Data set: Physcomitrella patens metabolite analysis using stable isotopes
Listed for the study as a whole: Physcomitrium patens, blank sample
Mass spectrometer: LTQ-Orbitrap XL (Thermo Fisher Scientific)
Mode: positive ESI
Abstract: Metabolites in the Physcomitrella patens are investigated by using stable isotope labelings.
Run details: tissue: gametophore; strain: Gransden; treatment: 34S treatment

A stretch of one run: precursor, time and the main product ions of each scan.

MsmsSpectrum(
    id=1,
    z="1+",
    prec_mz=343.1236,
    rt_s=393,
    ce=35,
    productMz=[288.7200, 289.8054, 306.9486, 324.3048, 324.9852, 326.0713],
    relInt=[8, 5, 4, 26, 100, 7]
)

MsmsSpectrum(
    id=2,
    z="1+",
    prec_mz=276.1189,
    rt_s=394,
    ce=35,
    productMz=[130.0379, 147.0538],
    relInt=[32, 100]
)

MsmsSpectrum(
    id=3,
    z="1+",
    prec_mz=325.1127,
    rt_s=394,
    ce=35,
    productMz=[97.0757, 127.1539, 145.0519, 163.0696, 246.9860, 253.1138, 259.0044, 271.0139, 288.2134, 288.9504, 307.1099],
    relInt=[5, 21, 32, 52, 5, 8, 14, 32, 22, 100, 12]
)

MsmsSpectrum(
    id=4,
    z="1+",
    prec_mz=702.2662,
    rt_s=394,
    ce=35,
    productMz=[340.9946, 342.8387, 503.9869, 522.3336, 681.5450, 683.6510],
    relInt=[100, 13, 36, 39, 15, 53]
)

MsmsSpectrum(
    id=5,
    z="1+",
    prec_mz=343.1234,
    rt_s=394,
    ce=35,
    productMz=[148.1720, 163.0845, 196.1774, 288.9227, 290.1281, 307.0869, 324.2788, 324.9174, 326.0262],
    relInt=[5, 3, 11, 14, 5, 3, 19, 100, 11]
)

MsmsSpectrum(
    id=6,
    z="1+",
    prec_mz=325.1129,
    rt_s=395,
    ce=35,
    productMz=[127.0599, 145.0120, 162.9815, 247.1493, 253.1120, 258.9964, 271.0328, 288.8321, 307.0019],
    relInt=[16, 27, 42, 4, 7, 15, 27, 100, 9]
)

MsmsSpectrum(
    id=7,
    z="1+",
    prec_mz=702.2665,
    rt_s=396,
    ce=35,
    productMz=[325.1276, 429.1164, 522.4946, 663.9317, 666.8911, 684.3095],
    relInt=[39, 25, 16, 14, 15, 100]
)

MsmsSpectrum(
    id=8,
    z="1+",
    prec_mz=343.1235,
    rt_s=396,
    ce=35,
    productMz=[148.1162, 196.1573, 288.8677, 306.9685, 324.8469, 325.9305],
    relInt=[19, 24, 11, 5, 100, 8]
)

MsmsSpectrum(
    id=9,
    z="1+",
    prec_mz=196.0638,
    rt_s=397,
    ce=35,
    productMz=[70.0664, 108.0772, 114.0742, 134.1180, 152.1350, 178.1005],
    relInt=[13, 60, 100, 9, 87, 12]
)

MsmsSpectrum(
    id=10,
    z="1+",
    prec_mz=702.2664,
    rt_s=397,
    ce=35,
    productMz=[341.4122, 342.9576, 505.7443, 530.7392, 544.0447, 683.8582, 685.0469],
    relInt=[17, 14, 44, 100, 26, 57, 31]
)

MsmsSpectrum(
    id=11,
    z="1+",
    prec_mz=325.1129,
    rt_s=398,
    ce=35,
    productMz=[127.1530, 145.0038, 163.0396, 247.2454, 253.1078, 258.8736, 271.0121, 288.2278, 288.9474, 307.0300],
    relInt=[26, 38, 60, 4, 7, 19, 32, 20, 100, 14]
)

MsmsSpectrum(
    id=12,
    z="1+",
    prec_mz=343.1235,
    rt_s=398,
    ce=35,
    productMz=[148.1190, 196.1012, 288.9402, 297.0415, 324.1466, 324.9106, 326.0344],
    relInt=[42, 68, 9, 6, 14, 100, 4]
)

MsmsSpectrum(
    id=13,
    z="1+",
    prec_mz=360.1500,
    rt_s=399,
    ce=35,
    productMz=[180.0649, 198.1174, 276.8919, 288.9136, 306.9197, 324.2175, 324.9756, 342.7401],
    relInt=[5, 6, 5, 10, 11, 19, 91, 100]
)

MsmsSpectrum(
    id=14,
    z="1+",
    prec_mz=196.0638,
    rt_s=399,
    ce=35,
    productMz=[70.0225, 88.0897, 100.0508, 108.0266, 114.0689, 134.0295, 152.1044, 178.0536],
    relInt=[7, 3, 100, 31, 51, 6, 48, 8]
)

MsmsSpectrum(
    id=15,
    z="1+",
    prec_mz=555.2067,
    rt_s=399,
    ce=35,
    productMz=[196.1625, 213.0433, 276.9590, 356.8251, 357.7064, 374.2483, 375.1656, 375.7724, 393.1087, 397.0372, 456.6545, 535.3849, 536.5838, 537.4367],
    relInt=[74, 32, 12, 17, 39, 26, 100, 62, 42, 45, 9, 15, 33, 81]
)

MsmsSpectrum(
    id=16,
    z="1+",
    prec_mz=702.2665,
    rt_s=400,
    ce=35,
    productMz=[359.9499, 360.9468, 400.3685, 429.6538, 431.1232, 504.8953, 521.9648, 522.8808, 539.0856, 592.2024, 593.0772, 594.2585, 604.2886, 639.0423],
    relInt=[88, 32, 35, 34, 88, 98, 33, 78, 92, 42, 42, 49, 35, 100]
)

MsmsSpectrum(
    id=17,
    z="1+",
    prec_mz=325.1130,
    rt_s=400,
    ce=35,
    productMz=[97.1020, 109.1109, 127.0320, 144.9634, 162.9485, 247.0033, 253.0806, 258.9350, 271.0714, 287.9333, 288.9221, 306.3815, 307.0982],
    relInt=[7, 3, 31, 47, 67, 7, 5, 19, 28, 8, 100, 4, 14]
)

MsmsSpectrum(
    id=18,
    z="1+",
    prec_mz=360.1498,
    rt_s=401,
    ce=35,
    productMz=[180.0408, 198.2043, 258.9119, 276.7945, 289.0699, 306.8567, 323.9502, 324.8450, 342.2764, 342.9219],
    relInt=[5, 6, 3, 5, 10, 11, 14, 100, 28, 73]
)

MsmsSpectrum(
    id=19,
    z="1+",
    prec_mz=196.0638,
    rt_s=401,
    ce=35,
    productMz=[70.0328, 87.9552, 100.0698, 114.1036, 134.1056, 152.0772, 178.1760],
    relInt=[8, 3, 100, 49, 6, 51, 8]
)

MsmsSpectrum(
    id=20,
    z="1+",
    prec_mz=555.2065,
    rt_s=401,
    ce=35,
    productMz=[196.0503, 212.9610, 276.9881, 306.8040, 336.7846, 356.9332, 373.9124, 374.9665, 375.7311, 392.9246, 396.9462, 457.0323, 536.2293, 537.4039],
    relInt=[89, 30, 17, 9, 6, 16, 12, 87, 100, 51, 66, 14, 21, 86]
)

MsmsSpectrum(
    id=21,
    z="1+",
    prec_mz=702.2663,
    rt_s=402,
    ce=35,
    productMz=[360.0269, 430.2480, 444.7752, 505.7688, 506.8068, 507.4238, 530.6224, 539.6880, 557.0239, 592.4293, 594.1387, 642.0646, 665.1213, 683.1592],
    relInt=[19, 42, 36, 24, 49, 33, 42, 35, 19, 40, 100, 19, 26, 62]
)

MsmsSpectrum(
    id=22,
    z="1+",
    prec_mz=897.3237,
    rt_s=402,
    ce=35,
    productMz=[675.0319, 745.8995, 879.2491],
    relInt=[100, 56, 90]
)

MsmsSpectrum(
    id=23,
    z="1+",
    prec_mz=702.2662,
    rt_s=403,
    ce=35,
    productMz=[276.0428, 504.2490, 505.0676, 506.0350, 521.5640, 531.2291, 539.0441, 539.9265, 591.8172, 635.7319, 665.1608, 666.1543, 683.6498, 684.7075],
    relInt=[18, 20, 13, 14, 32, 100, 42, 15, 14, 34, 30, 31, 14, 17]
)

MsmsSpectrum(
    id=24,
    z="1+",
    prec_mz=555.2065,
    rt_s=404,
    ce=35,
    productMz=[196.1724, 212.9229, 277.0995, 306.9637, 333.0107, 336.7163, 356.6984, 374.9533, 375.6998, 393.0364, 397.0037, 456.9385, 535.6285, 537.5843],
    relInt=[42, 10, 19, 14, 10, 10, 9, 100, 32, 57, 56, 18, 7, 30]
)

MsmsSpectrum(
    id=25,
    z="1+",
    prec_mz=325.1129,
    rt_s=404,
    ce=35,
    productMz=[97.1008, 108.9967, 127.0401, 144.9513, 162.9556, 247.0606, 252.9684, 258.1581, 258.9901, 271.0549, 288.8301, 306.3313, 306.9804],
    relInt=[9, 4, 40, 59, 87, 9, 4, 6, 19, 19, 100, 5, 21]
)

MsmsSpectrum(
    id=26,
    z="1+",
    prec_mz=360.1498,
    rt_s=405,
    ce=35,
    productMz=[163.0069, 180.1225, 198.0894, 276.8771, 289.0696, 306.9503, 323.9816, 324.8223, 341.9948, 342.7766],
    relInt=[3, 6, 5, 5, 11, 11, 13, 100, 12, 88]
)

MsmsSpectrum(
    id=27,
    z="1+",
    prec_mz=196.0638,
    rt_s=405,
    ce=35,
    productMz=[100.0863, 108.0294, 114.1138, 134.0380, 138.0463, 139.1726, 152.0483, 154.9698, 173.1845, 178.1771],
    relInt=[100, 28, 48, 5, 3, 4, 45, 4, 11, 9]
)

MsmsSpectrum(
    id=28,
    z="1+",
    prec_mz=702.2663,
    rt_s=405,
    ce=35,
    productMz=[281.2190, 298.3277, 314.8981, 383.2766, 397.2145, 447.8302, 462.4974, 494.1633, 531.2490, 539.6372, 568.0158, 589.9227, 610.1059, 684.5806],
    relInt=[27, 43, 21, 17, 30, 22, 17, 19, 63, 65, 29, 53, 100, 57]
)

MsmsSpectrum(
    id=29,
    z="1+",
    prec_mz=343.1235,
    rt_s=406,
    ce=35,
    productMz=[148.0600, 163.1047, 196.0475, 213.2477, 288.9991, 295.0787, 297.2366, 301.9088, 306.9629, 324.2286, 324.9749, 325.8582, 334.0176],
    relInt=[21, 6, 55, 6, 12, 4, 13, 6, 9, 19, 100, 4, 11]
)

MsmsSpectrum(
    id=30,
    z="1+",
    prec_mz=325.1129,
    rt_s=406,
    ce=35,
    productMz=[97.0581, 109.1051, 127.0644, 144.9393, 163.0962, 246.9981, 253.1602, 258.1076, 258.9487, 270.9888, 288.1227, 288.9246, 306.2760, 306.9967],
    relInt=[13, 7, 49, 72, 98, 13, 5, 4, 27, 33, 10, 100, 7, 27]
)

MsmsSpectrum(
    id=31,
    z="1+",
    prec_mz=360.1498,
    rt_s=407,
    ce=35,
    productMz=[163.0626, 180.0969, 198.1796, 258.9866, 276.8247, 289.1383, 307.0101, 324.1412, 324.8724, 341.8539, 342.8318],
    relInt=[4, 6, 5, 3, 6, 12, 13, 21, 95, 11, 100]
)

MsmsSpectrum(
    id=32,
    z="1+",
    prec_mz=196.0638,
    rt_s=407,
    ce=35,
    productMz=[70.0905, 88.1026, 100.0736, 108.0899, 114.0302, 134.0434, 138.0409, 139.1592, 152.1156, 154.9837, 173.1623, 178.0688, 187.7982],
    relInt=[6, 5, 100, 27, 53, 6, 3, 11, 52, 5, 21, 7, 4]
)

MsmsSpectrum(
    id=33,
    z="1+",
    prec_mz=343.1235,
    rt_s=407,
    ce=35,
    productMz=[127.0975, 148.1114, 196.1773, 276.8471, 289.2735, 297.1000, 298.3172, 302.2368, 307.0400, 324.8899, 328.1748, 334.2419],
    relInt=[3, 13, 32, 3, 8, 22, 3, 4, 10, 100, 4, 7]
)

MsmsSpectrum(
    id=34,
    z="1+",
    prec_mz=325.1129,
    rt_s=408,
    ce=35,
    productMz=[97.0239, 127.0341, 144.9995, 162.9793, 247.1453, 253.1810, 258.3181, 258.9342, 271.0469, 278.9813, 288.1710, 288.9409, 306.2515, 306.9060],
    relInt=[10, 40, 58, 100, 6, 3, 5, 15, 32, 4, 10, 74, 5, 24]
)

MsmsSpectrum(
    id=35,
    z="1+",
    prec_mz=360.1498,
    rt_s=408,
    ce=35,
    productMz=[162.9339, 259.8820, 271.0027, 280.2145, 289.2762, 290.1030, 325.6511, 343.1649, 343.9190, 352.0760],
    relInt=[3, 4, 11, 8, 8, 9, 100, 36, 66, 7]
)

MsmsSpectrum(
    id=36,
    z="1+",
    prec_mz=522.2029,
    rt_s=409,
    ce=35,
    productMz=[324.2095, 325.0363, 342.0714, 342.8923, 478.2556, 486.1763, 486.8189, 503.4875, 504.5954],
    relInt=[4, 26, 12, 41, 3, 10, 17, 8, 100]
)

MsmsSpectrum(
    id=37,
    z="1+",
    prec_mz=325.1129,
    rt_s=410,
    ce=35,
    productMz=[97.1040, 109.0679, 127.0837, 145.0354, 163.0237, 246.8040, 253.0129, 259.2216, 271.0648, 288.8731, 306.8978],
    relInt=[10, 4, 34, 57, 100, 6, 4, 6, 36, 78, 26]
)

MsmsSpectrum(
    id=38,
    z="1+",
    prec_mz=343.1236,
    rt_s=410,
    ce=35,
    productMz=[148.1308, 163.0982, 196.1259, 213.1848, 264.2766, 283.2335, 289.1124, 297.0749, 301.8207, 306.8706, 324.2523, 324.9745, 326.2297, 327.4012],
    relInt=[28, 5, 48, 9, 5, 19, 14, 23, 9, 7, 31, 100, 11, 6]
)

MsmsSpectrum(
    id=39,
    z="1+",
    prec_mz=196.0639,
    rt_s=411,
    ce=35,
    productMz=[88.0953, 100.0729, 108.0639, 114.0691, 134.0556, 138.1269, 139.1658, 152.1425, 155.0710, 173.1778, 178.0756],
    relInt=[4, 100, 35, 55, 6, 16, 18, 52, 11, 19, 11]
)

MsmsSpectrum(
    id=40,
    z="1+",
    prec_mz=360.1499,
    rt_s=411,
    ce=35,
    productMz=[180.0369, 198.0878, 258.9646, 276.8287, 288.3562, 289.0490, 306.8467, 324.1973, 324.9176, 342.2735, 342.8949],
    relInt=[6, 5, 3, 5, 4, 11, 13, 23, 100, 24, 83]
)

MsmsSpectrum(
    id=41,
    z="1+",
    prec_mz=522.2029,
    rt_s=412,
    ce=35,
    productMz=[163.0837, 288.7634, 324.2928, 325.0667, 342.1026, 342.8495, 360.1027, 437.9874, 450.6909, 478.1218, 486.1093, 486.7302, 503.2599, 503.9191],
    relInt=[3, 5, 13, 100, 15, 96, 4, 5, 5, 16, 23, 74, 13, 81]
)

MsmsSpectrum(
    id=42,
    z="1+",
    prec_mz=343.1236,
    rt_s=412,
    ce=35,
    productMz=[145.1862, 148.1337, 196.1161, 255.2412, 283.1974, 289.2358, 297.1499, 301.9650, 324.2382, 324.9877, 325.9786, 327.0827, 328.0731, 334.0905],
    relInt=[5, 16, 45, 5, 22, 8, 30, 25, 21, 100, 5, 6, 5, 8]
)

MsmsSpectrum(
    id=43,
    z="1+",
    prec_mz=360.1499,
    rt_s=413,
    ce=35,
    productMz=[163.2020, 199.1693, 271.1550, 276.8488, 280.1069, 289.8963, 307.9934, 320.0572, 325.1251, 325.9385, 342.2527, 343.3181, 344.0170, 352.1300],
    relInt=[4, 3, 7, 4, 7, 17, 13, 3, 23, 100, 4, 49, 70, 3]
)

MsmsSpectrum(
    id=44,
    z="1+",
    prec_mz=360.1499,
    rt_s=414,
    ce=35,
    productMz=[180.0654, 198.1704, 258.9592, 276.7747, 288.9938, 306.8685, 324.1210, 324.8721, 342.7328],
    relInt=[6, 6, 3, 6, 12, 11, 21, 99, 100]
)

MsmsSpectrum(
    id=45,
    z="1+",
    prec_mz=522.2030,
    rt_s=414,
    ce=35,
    productMz=[288.9355, 324.9322, 392.0847, 436.8162, 450.4605, 468.7358, 478.3367, 485.9708, 486.7537, 503.6573],
    relInt=[5, 100, 4, 4, 4, 4, 30, 14, 47, 45]
)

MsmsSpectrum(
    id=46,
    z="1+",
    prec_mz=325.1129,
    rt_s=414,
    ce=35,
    productMz=[97.0941, 127.0401, 145.0136, 162.9845, 230.1696, 246.7683, 252.9383, 258.1908, 259.0762, 270.9479, 278.9688, 289.0545, 306.2547, 306.9585],
    relInt=[13, 41, 63, 100, 10, 8, 6, 34, 19, 30, 13, 58, 7, 33]
)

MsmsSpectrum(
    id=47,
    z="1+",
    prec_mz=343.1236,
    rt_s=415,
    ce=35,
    productMz=[148.0783, 181.1262, 196.0880, 213.1392, 283.2237, 286.9688, 297.1324, 299.0482, 301.9723, 306.8280, 324.2702, 324.9827, 325.9086, 328.1078],
    relInt=[7, 6, 23, 15, 34, 6, 50, 15, 21, 7, 10, 100, 14, 11]
)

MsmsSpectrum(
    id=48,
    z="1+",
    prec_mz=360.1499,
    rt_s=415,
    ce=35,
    productMz=[144.9269, 162.9579, 259.7730, 271.0372, 280.1431, 289.8687, 307.1346, 307.9531, 324.3987, 325.8299, 342.7594, 343.3633, 343.9958, 352.0699],
    relInt=[4, 4, 4, 6, 21, 11, 6, 8, 7, 100, 8, 24, 56, 9]
)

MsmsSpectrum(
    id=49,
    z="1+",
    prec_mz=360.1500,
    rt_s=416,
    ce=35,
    productMz=[180.0578, 198.1299, 276.8249, 289.1020, 306.8935, 323.7656, 324.7998, 341.8380, 342.8118],
    relInt=[6, 5, 5, 9, 11, 7, 100, 9, 86]
)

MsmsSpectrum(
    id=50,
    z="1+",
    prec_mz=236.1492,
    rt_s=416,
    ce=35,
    productMz=[75.0568, 85.1207, 86.1031, 87.0118, 103.1079, 130.9655, 144.0954, 159.1266, 162.1490, 190.0748, 195.0220, 206.0267, 218.0519, 220.9622],
    relInt=[35, 30, 100, 54, 13, 79, 66, 21, 25, 20, 15, 15, 55, 16]
)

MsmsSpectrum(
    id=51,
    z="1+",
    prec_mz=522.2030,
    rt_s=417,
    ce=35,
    productMz=[325.1392, 342.1589, 342.8118, 468.1244, 478.2600, 486.7953, 500.8069, 503.7584, 504.7355],
    relInt=[27, 4, 54, 3, 52, 29, 3, 36, 100]
)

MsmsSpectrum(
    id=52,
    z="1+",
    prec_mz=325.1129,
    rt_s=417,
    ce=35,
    productMz=[97.0678, 127.1119, 144.9504, 162.9422, 230.2748, 247.0300, 258.1919, 259.0495, 271.0388, 279.0427, 288.3324, 288.9731, 306.2778, 307.0530],
    relInt=[9, 39, 59, 100, 15, 8, 47, 24, 31, 21, 10, 66, 10, 45]
)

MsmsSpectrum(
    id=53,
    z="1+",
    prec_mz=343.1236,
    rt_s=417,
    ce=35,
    productMz=[148.1674, 213.1988, 271.1318, 283.3196, 289.1343, 297.0659, 299.1985, 301.9086, 306.7696, 319.7415, 324.2763, 324.9592, 326.0222, 333.7498],
    relInt=[6, 15, 7, 23, 10, 26, 13, 13, 10, 6, 8, 100, 9, 22]
)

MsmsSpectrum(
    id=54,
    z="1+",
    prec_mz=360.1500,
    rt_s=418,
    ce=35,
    productMz=[127.0227, 162.9966, 180.0015, 198.0515, 259.1326, 276.7531, 289.1407, 306.9018, 324.2776, 324.8820, 342.2841, 342.8899],
    relInt=[3, 3, 7, 6, 3, 7, 12, 14, 30, 100, 24, 86]
)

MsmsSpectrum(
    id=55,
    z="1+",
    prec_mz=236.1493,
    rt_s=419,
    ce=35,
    productMz=[75.0682, 85.0433, 103.0565, 131.1555, 144.1552, 159.1223, 162.1822, 171.9672, 173.9965, 189.8910, 195.0344, 205.9728, 217.9866, 220.8957],
    relInt=[21, 14, 9, 48, 45, 17, 14, 57, 13, 100, 13, 9, 57, 13]
)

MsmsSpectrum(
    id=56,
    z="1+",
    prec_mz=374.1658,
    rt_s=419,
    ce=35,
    productMz=[144.9694, 163.1273, 177.0289, 181.0254, 311.2051, 337.0068, 338.2352, 338.9378, 356.1257, 356.8244],
    relInt=[3, 14, 44, 8, 6, 3, 37, 100, 17, 44]
)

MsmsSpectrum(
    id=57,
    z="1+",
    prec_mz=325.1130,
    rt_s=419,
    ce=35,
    productMz=[97.0505, 127.0925, 145.0489, 163.1113, 230.2594, 249.0010, 258.2091, 259.0247, 271.0486, 278.9716, 280.0470, 281.1595, 289.0150, 307.0960],
    relInt=[13, 48, 63, 100, 49, 24, 72, 36, 39, 26, 13, 13, 74, 53]
)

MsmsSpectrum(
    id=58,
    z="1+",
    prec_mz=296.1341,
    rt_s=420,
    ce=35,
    productMz=[134.0958, 176.1937, 260.0862, 278.1350],
    relInt=[100, 5, 4, 11]
)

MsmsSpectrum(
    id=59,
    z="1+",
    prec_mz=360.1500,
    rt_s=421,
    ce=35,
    productMz=[127.0899, 162.9358, 180.0505, 198.1576, 259.0027, 276.8987, 289.0897, 306.9368, 324.2894, 324.9026, 341.8978, 342.8060],
    relInt=[4, 6, 7, 8, 3, 6, 14, 14, 45, 94, 13, 100]
)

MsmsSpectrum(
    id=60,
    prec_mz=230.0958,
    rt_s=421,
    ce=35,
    productMz=[127.0547, 186.1629],
    relInt=[6, 100]
)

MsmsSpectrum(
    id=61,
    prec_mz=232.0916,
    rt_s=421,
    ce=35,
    productMz=[129.0961, 164.0157, 188.1346],
    relInt=[5, 6, 100]
)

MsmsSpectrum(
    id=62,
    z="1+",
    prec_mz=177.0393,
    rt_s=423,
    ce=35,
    productMz=[94.9888, 129.1388, 141.0286, 158.9324],
    relInt=[6, 7, 100, 5]
)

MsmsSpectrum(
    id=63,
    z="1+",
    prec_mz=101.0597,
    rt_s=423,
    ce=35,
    productMz=[55.0696, 57.0519, 71.0902, 73.0247, 83.0300],
    relInt=[31, 4, 27, 10, 100]
)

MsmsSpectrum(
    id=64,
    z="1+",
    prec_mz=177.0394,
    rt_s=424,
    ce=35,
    productMz=[95.0200, 129.1601, 141.0535, 158.9328],
    relInt=[5, 6, 100, 3]
)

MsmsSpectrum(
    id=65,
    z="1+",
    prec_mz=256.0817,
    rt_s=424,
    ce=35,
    productMz=[124.0364],
    relInt=[100]
)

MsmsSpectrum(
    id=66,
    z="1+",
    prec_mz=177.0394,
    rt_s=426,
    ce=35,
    productMz=[95.0168, 129.0674, 141.1276, 158.9273],
    relInt=[4, 5, 100, 3]
)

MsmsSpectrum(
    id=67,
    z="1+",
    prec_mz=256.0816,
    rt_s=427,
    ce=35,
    productMz=[124.0868],
    relInt=[100]
)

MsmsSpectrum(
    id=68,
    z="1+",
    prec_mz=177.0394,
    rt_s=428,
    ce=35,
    productMz=[95.0378, 129.0843, 141.0786, 158.9586],
    relInt=[5, 6, 100, 4]
)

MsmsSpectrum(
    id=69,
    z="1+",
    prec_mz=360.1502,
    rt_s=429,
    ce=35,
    productMz=[144.9056, 163.0357, 180.0968, 198.0254, 258.9841, 270.1048, 276.8329, 288.9442, 306.7363, 316.1542, 324.0631, 324.8456, 342.2449, 342.8770],
    relInt=[4, 5, 4, 6, 5, 7, 5, 14, 13, 4, 28, 100, 28, 83]
)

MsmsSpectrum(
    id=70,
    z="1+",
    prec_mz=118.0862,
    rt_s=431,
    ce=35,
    productMz=[72.0683],
    relInt=[100]
)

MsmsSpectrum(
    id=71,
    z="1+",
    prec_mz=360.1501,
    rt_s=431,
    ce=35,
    productMz=[127.0528, 145.0680, 162.9830, 179.9987, 198.1633, 231.1669, 270.1898, 288.9682, 306.7929, 316.0402, 324.2897, 325.0157, 342.2289, 342.8971],
    relInt=[3, 4, 5, 7, 8, 4, 7, 16, 14, 4, 39, 100, 27, 100]
)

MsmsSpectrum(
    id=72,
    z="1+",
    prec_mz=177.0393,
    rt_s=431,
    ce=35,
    productMz=[95.0156, 129.0379, 133.0001, 134.0654, 140.9830, 158.9499],
    relInt=[6, 8, 4, 7, 100, 10]
)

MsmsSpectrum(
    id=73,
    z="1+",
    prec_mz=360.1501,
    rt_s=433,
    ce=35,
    productMz=[162.9963, 180.0423, 198.1305, 270.2074, 272.2988, 276.9836, 289.0128, 300.2859, 306.3355, 307.0760, 316.0862, 324.0609, 324.9069, 342.7936],
    relInt=[4, 7, 7, 6, 4, 4, 11, 3, 6, 5, 4, 17, 91, 100]
)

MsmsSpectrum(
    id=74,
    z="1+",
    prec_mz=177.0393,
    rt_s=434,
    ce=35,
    productMz=[95.0145, 129.0293, 132.9701, 134.1210, 141.0013, 147.0703, 149.1099, 158.9736],
    relInt=[7, 7, 7, 10, 100, 5, 6, 13]
)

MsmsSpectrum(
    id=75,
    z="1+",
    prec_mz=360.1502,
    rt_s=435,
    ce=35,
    productMz=[163.0365, 179.9910, 198.1705, 231.0294, 258.8125, 270.1176, 289.0629, 306.0842, 306.9555, 316.0407, 324.3142, 325.0424, 342.3262, 342.9691],
    relInt=[5, 7, 6, 5, 5, 5, 16, 6, 14, 8, 40, 100, 59, 80]
)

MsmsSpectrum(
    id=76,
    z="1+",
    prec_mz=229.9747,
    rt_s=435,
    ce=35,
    productMz=[114.0369, 139.9495, 157.8545, 168.0397, 184.0131, 186.0682, 189.0500, 211.8503],
    relInt=[18, 5, 19, 47, 100, 13, 4, 14]
)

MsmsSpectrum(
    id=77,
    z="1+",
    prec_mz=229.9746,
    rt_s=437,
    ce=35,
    productMz=[114.0401, 140.0870, 157.9541, 168.0044, 183.9428, 186.0652, 188.9996, 211.9423],
    relInt=[16, 5, 19, 44, 100, 11, 3, 12]
)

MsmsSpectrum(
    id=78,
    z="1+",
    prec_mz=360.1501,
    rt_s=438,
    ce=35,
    productMz=[163.0663, 180.1485, 198.1361, 244.1782, 259.0415, 270.1503, 288.9730, 297.9832, 300.1191, 306.9955, 324.2076, 324.9883, 342.0184, 342.8625],
    relInt=[4, 5, 6, 4, 3, 3, 12, 3, 5, 12, 21, 92, 18, 100]
)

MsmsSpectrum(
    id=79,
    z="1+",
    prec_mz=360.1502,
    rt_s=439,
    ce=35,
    productMz=[162.9505, 180.0974, 198.1322, 244.1738, 270.1943, 276.7930, 289.0901, 300.1274, 306.8146, 316.0706, 324.1635, 324.8557, 342.7234],
    relInt=[4, 6, 7, 3, 4, 7, 14, 3, 13, 4, 17, 100, 97]
)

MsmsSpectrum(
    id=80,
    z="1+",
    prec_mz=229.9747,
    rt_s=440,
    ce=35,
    productMz=[113.9916, 140.0056, 157.9100, 168.0151, 183.9911, 185.9575, 189.0198, 211.9254],
    relInt=[18, 5, 19, 47, 100, 11, 5, 15]
)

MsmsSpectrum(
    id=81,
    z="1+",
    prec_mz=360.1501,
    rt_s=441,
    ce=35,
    productMz=[127.1619, 162.8875, 180.1067, 288.3273, 289.0758, 307.0445, 322.0367, 324.3560, 325.0085, 342.7014],
    relInt=[4, 5, 5, 3, 11, 7, 4, 32, 73, 100]
)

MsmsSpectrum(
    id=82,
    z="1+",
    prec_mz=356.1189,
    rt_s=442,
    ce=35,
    productMz=[177.1298, 267.0866, 268.0080, 337.2576, 338.1117, 338.8796],
    relInt=[50, 4, 5, 4, 14, 100]
)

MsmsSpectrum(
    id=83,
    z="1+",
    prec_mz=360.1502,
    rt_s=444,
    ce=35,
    productMz=[163.0266, 180.0562, 198.1124, 244.1407, 276.3085, 276.9798, 288.9619, 307.0323, 315.8930, 323.7153, 324.8564, 341.9961, 342.7784],
    relInt=[3, 4, 7, 4, 4, 5, 13, 9, 3, 10, 100, 18, 75]
)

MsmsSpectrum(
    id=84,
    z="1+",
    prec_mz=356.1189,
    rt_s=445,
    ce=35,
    productMz=[177.0179, 267.0402, 268.1047, 310.3341, 311.1822, 315.0191, 320.6957, 332.8581, 339.9432],
    relInt=[100, 8, 18, 5, 3, 11, 6, 3, 3]
)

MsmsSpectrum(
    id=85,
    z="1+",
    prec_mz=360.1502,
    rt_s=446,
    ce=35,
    productMz=[198.0753, 258.9036, 276.7871, 289.0315, 306.7858, 324.2957, 325.0085, 341.3300, 342.7520],
    relInt=[5, 4, 4, 10, 9, 24, 70, 3, 100]
)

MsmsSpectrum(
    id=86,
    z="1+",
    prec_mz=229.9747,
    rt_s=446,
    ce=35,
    productMz=[114.0759, 140.0266, 158.0807, 168.0941, 183.9516, 186.0338, 189.0704, 211.8915],
    relInt=[18, 6, 17, 45, 100, 9, 4, 14]
)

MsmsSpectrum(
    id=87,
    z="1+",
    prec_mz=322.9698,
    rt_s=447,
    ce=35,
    productMz=[189.0165, 206.9920, 232.9503, 261.0502, 276.9330, 279.1029, 287.0222, 304.9692],
    relInt=[3, 5, 44, 100, 40, 17, 34, 83]
)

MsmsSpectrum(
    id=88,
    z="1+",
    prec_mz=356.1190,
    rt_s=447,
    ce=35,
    productMz=[177.1163, 267.1839, 268.1764, 309.9904, 315.0279, 338.1212, 338.7829],
    relInt=[40, 4, 8, 4, 6, 26, 100]
)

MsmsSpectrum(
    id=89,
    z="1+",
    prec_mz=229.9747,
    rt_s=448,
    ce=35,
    productMz=[114.0633, 140.0162, 157.8523, 167.9871, 169.0320, 183.9937, 184.9959, 185.9798, 188.9963, 190.0324, 211.2054, 211.9724, 213.0848],
    relInt=[20, 6, 21, 45, 3, 100, 9, 10, 5, 3, 6, 14, 4]
)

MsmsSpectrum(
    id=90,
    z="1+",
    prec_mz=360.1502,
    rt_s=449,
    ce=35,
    productMz=[162.9553, 180.1988, 198.2449, 276.7541, 288.8729, 307.1435, 316.1349, 323.8765, 324.7566, 342.2013, 342.9630],
    relInt=[5, 6, 3, 4, 11, 10, 4, 5, 100, 26, 71]
)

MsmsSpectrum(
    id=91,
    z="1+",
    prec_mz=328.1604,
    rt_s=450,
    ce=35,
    productMz=[121.0389, 282.1369, 283.2275, 286.9403, 309.7853, 311.3414],
    relInt=[10, 3, 5, 100, 14, 5]
)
